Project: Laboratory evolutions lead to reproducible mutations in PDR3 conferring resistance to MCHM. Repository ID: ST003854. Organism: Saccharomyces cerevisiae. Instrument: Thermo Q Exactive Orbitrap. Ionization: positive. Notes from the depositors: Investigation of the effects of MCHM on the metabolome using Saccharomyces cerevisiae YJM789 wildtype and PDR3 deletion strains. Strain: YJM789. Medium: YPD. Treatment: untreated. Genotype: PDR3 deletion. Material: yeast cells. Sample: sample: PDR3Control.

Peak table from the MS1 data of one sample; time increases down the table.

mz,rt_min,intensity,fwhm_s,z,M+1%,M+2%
214.152,3.96,7.3e4,11,-,-,-
174.954,3.96,5.5e4,6,-,-,-
83.051,3.97,3.1e5,16,-,-,-
83.067,3.97,1.0e5,10,-,-,-
100.076,3.97,9.9e4,62,-,-,-
103.064,3.97,8.1e4,34,-,-,-
62.061,3.97,7.3e4,15,-,-,-
136.076,3.97,6.8e4,18,-,-,-
101.072,3.98,1.6e6,6,-,-,-
62.038,3.98,5.7e5,143,-,-,-
200.201,3.98,5.6e4,3,-,-,-
171.077,4.00,9.7e4,22,-,-,-
223.118,4.00,8.9e4,27,-,-,-
185.118,4.00,6.4e4,16,-,-,-
182.981,4.00,4.9e4,9,-,-,-
57.070,4.00,4.6e4,10,-,-,-
127.050,4.01,6.0e4,5,-,-,-
84.058,4.02,1.3e6,51,-,-,-
61.048,4.02,2.1e5,6,-,-,-
375.238,4.02,8.0e4,27,-,-,-
62.047,4.04,7.1e4,6,-,-,-
174.076,4.04,5.2e4,6,-,-,-
257.138,4.04,5.0e4,9,-,-,-
89.507,4.05,1.0e6,6,-,-,-
197.154,4.05,5.6e4,14,-,-,-
215.980,4.05,5.1e4,10,-,-,-
156.102,4.05,4.7e4,6,-,-,-
271.227,4.06,7.0e4,18,-,-,-
142.939,4.06,6.9e4,10,-,-,-
292.176,4.06,5.0e4,10,-,-,-
300.290,4.06,4.8e4,5,-,-,-
140.046,4.06,4.7e4,5,-,-,-
227.128,4.08,9.8e4,58,-,-,-
125.097,4.08,5.7e4,14,-,-,-
209.154,4.09,5.7e4,12,-,-,-
549.406,4.09,5.2e4,9,-,-,-
258.279,4.09,4.3e4,6,-,-,-
195.102,4.10,7.8e4,18,-,-,-
163.133,4.10,6.1e4,10,-,-,-
255.196,4.10,5.4e4,11,-,-,-
239.128,4.10,4.8e4,7,-,-,-
369.352,4.12,2.6e5,10,-,-,-
60.046,4.12,7.7e4,10,-,-,-
239.164,4.12,5.5e4,14,-,-,-
348.238,4.12,4.9e4,8,-,-,-
283.167,4.12,4.4e4,6,-,-,-
83.072,4.13,2.6e5,18,-,-,-
113.035,4.13,6.6e4,14,-,-,-
305.137,4.14,7.5e4,15,-,-,-
392.288,4.14,7.4e4,22,-,-,-
125.060,4.14,5.4e4,6,-,-,-
227.201,4.14,4.8e4,6,-,-,-
373.186,4.16,3.5e5,9,1,23,-
275.258,4.16,1.9e5,21,-,-,-
285.133,4.16,1.5e5,9,-,-,-
114.074,4.16,1.2e5,12,-,-,-
345.154,4.16,1.1e5,9,-,-,-
279.159,4.16,9.5e4,34,-,-,-
199.170,4.16,8.6e4,29,-,-,-
745.364,4.16,8.5e4,6,-,-,-
256.264,4.16,7.7e4,36,-,-,-
85.085,4.16,7.6e4,14,-,-,-
419.315,4.16,7.3e4,14,-,-,-
370.355,4.16,6.9e4,7,-,-,-
537.536,4.16,6.3e4,21,-,-,-
241.144,4.16,6.3e4,17,-,-,-
57.071,4.16,6.3e4,20,-,-,-
127.076,4.16,5.5e4,14,-,-,-
213.112,4.16,5.0e4,5,-,-,-
83.086,4.16,4.4e4,5,-,-,-
286.165,4.16,3.9e4,4,-,-,-
303.144,4.17,1.5e5,10,-,-,-
85.068,4.17,9.2e4,6,-,-,-
129.128,4.17,6.7e4,14,-,-,-
421.262,4.17,5.2e4,21,-,-,-
322.186,4.17,4.5e4,10,-,-,-
237.149,4.18,5.2e4,14,-,-,-
59.050,4.18,5.1e4,14,-,-,-
131.071,4.18,4.9e4,9,-,-,-
247.177,4.20,7.6e4,18,-,-,-
139.112,4.20,7.2e4,31,-,-,-
117.066,4.20,6.4e4,26,-,-,-
269.176,4.20,6.1e4,6,-,-,-
420.332,4.20,5.6e4,5,-,-,-
253.143,4.20,5.5e4,11,-,-,-
224.186,4.20,5.0e4,8,-,-,-
303.290,4.21,8.7e4,18,-,-,-
120.081,4.21,7.2e4,51,-,-,-
277.105,4.21,6.4e4,7,-,-,-
253.180,4.21,5.3e4,8,-,-,-
300.290,4.21,5.0e4,5,-,-,-
121.102,4.22,7.2e4,15,-,-,-
143.082,4.22,7.0e4,28,-,-,-
98.097,4.22,5.4e4,18,-,-,-
195.161,4.24,3.0e5,26,-,-,-
338.342,4.24,8.5e4,59,-,-,-
122.072,4.24,7.4e4,24,-,-,-
409.184,4.24,7.0e4,10,-,-,-
245.138,4.24,6.5e4,17,-,-,-
233.079,4.24,6.4e4,18,-,-,-
123.092,4.24,6.3e4,26,-,-,-
365.157,4.24,6.0e4,17,-,-,-
474.306,4.24,5.3e4,9,-,-,-
140.068,4.25,6.0e5,18,-,-,-
265.112,4.25,4.8e5,20,1,15,-
229.166,4.25,4.7e5,18,-,-,-
221.186,4.25,1.6e5,14,-,-,-
258.110,4.25,8.6e4,21,-,-,-
195.088,4.25,8.1e4,29,-,-,-
138.092,4.25,6.6e4,25,-,-,-
177.135,4.25,5.8e4,6,-,-,-
193.145,4.26,1.2e5,36,-,-,-
399.272,4.26,5.3e4,10,-,-,-
541.278,4.26,4.9e4,8,-,-,-
89.072,4.28,9.0e4,52,-,-,-
489.319,4.29,4.8e4,7,-,-,-
321.131,4.29,4.8e4,6,-,-,-
119.086,4.30,7.0e4,13,-,-,-
270.192,4.30,6.0e4,22,-,-,-
391.342,4.30,5.9e4,10,-,-,-
120.056,4.30,5.9e4,10,-,-,-
106.014,4.32,7.9e4,43,-,-,-
127.051,4.32,5.7e4,15,-,-,-
95.025,4.32,5.7e4,18,-,-,-
131.101,4.32,5.2e4,10,-,-,-
133.060,4.33,3.2e5,29,-,-,-
162.113,4.33,9.8e4,38,-,-,-
158.041,4.33,7.8e4,34,-,-,-
205.127,4.33,7.3e4,21,-,-,-
157.046,4.33,6.6e4,15,-,-,-
159.124,4.33,6.4e4,4,-,-,-
114.103,4.33,6.1e4,15,-,-,-
157.097,4.33,6.1e4,23,-,-,-
126.128,4.33,6.0e4,12,-,-,-
151.112,4.36,5.0e4,9,-,-,-
284.295,4.38,6.2e4,31,-,-,-
344.207,4.40,5.5e4,7,-,-,-
60.047,4.40,4.5e4,6,-,-,-
213.113,4.41,6.1e4,12,-,-,-
226.180,4.41,6.0e4,7,-,-,-
57.070,4.41,6.0e4,14,-,-,-
369.226,4.41,6.0e4,25,-,-,-
364.197,4.41,5.8e4,6,-,-,-
89.060,4.41,5.4e4,6,-,-,-
396.332,4.41,5.2e4,7,-,-,-
297.242,4.41,4.9e4,6,-,-,-
57.071,4.41,4.9e4,14,-,-,-
113.084,4.42,6.9e4,37,-,-,-
340.197,4.42,6.8e4,39,-,-,-
269.176,4.42,6.5e4,21,-,-,-
133.106,4.42,5.2e4,17,-,-,-
239.164,4.42,4.8e4,5,-,-,-
59.050,4.44,4.9e4,17,-,-,-
397.220,4.44,4.4e4,8,-,-,-
358.223,4.45,5.7e4,6,-,-,-
120.056,4.45,5.5e4,4,-,-,-
314.196,4.45,5.4e4,12,-,-,-
286.165,4.45,4.4e4,6,-,-,-
129.086,4.46,6.7e4,37,-,-,-
67.030,4.46,5.8e4,18,-,-,-
408.223,4.48,7.1e4,42,-,-,-
490.301,4.48,5.7e4,10,-,-,-
243.102,4.48,5.6e4,9,-,-,-
506.296,4.48,5.2e4,8,-,-,-
398.239,4.48,4.9e4,14,-,-,-
155.093,4.49,5.6e4,9,-,-,-
209.139,4.49,4.7e4,10,-,-,-
282.191,4.50,6.0e4,4,-,-,-
330.191,4.50,5.5e4,10,-,-,-
157.097,4.50,4.5e4,5,-,-,-
318.228,4.52,6.5e4,12,-,-,-
514.322,4.52,5.3e4,13,-,-,-
295.152,4.53,6.3e4,10,-,-,-
224.186,4.53,5.8e4,23,-,-,-
160.133,4.54,5.3e4,8,-,-,-
338.218,4.56,5.9e4,23,-,-,-
233.079,4.56,5.5e4,6,-,-,-
506.332,4.56,5.5e4,12,-,-,-
277.105,4.56,5.4e4,5,-,-,-
115.087,4.56,5.1e4,5,-,-,-
155.118,4.56,5.0e4,10,-,-,-
119.061,4.57,7.1e4,38,-,-,-
681.483,4.57,7.0e4,40,-,-,-
308.280,4.57,6.6e4,40,-,-,-
365.157,4.57,6.0e4,4,-,-,-
506.296,4.58,5.3e4,9,-,-,-
268.212,4.58,5.2e4,9,-,-,-
315.179,4.60,5.4e4,10,-,-,-
382.244,4.61,6.8e4,37,-,-,-
102.131,4.61,6.5e4,8,-,-,-
127.051,4.62,5.6e4,8,-,-,-
314.269,4.62,5.5e4,13,-,-,-
460.290,4.64,6.6e4,31,-,-,-
404.337,4.64,6.0e4,9,-,-,-
209.139,4.64,5.8e4,5,-,-,-
707.439,4.64,5.1e4,18,-,-,-
369.429,4.65,5.7e4,10,-,-,-
244.227,4.65,5.5e4,7,-,-,-
372.275,4.65,5.3e4,15,-,-,-
235.119,4.66,7.6e4,38,-,-,-
492.281,4.66,7.1e4,30,-,-,-
126.128,4.66,6.5e4,17,-,-,-
450.379,4.66,6.3e4,12,-,-,-
139.112,4.66,6.3e4,9,-,-,-
338.317,4.66,5.9e4,14,-,-,-
408.296,4.68,6.4e4,8,-,-,-
89.060,4.69,6.3e4,15,-,-,-
138.092,4.69,5.9e4,3,-,-,-
506.333,4.69,5.8e4,9,-,-,-
614.484,4.69,5.7e4,4,-,-,-
140.144,4.69,5.4e4,10,-,-,-
541.278,4.70,6.1e4,5,-,-,-
549.383,4.70,6.0e4,11,-,-,-
365.157,4.70,5.7e4,5,-,-,-
349.184,4.70,5.6e4,6,-,-,-
286.201,4.70,5.3e4,7,-,-,-
334.338,4.73,6.7e4,18,-,-,-
409.184,4.73,6.3e4,23,-,-,-
291.253,4.73,6.1e4,17,-,-,-
231.251,4.74,5.5e4,3,-,-,-
423.351,4.74,5.4e4,4,-,-,-
404.337,4.76,6.6e4,6,-,-,-
395.320,4.76,5.9e4,7,-,-,-
356.192,4.77,6.1e4,14,-,-,-
83.072,4.77,5.9e4,9,-,-,-
100.076,4.78,6.8e4,7,-,-,-
520.312,4.78,6.7e4,16,-,-,-
117.066,4.78,5.7e4,7,-,-,-
421.262,4.80,6.4e4,27,-,-,-
244.228,4.81,7.1e4,7,-,-,-
282.191,4.82,6.8e4,18,-,-,-
338.218,4.82,6.6e4,10,-,-,-
122.082,4.84,5.2e4,6,-,-,-
130.065,4.85,6.6e4,29,-,-,-
315.179,4.85,6.4e4,10,-,-,-
139.112,4.85,5.6e4,6,-,-,-
289.238,4.88,6.7e4,9,-,-,-
195.138,4.89,5.1e4,6,-,-,-
400.218,4.90,4.8e4,4,-,-,-
267.160,4.92,5.8e4,6,-,-,-
61.039,4.93,1.5e5,10,-,-,-
466.410,4.94,5.1e4,5,-,-,-
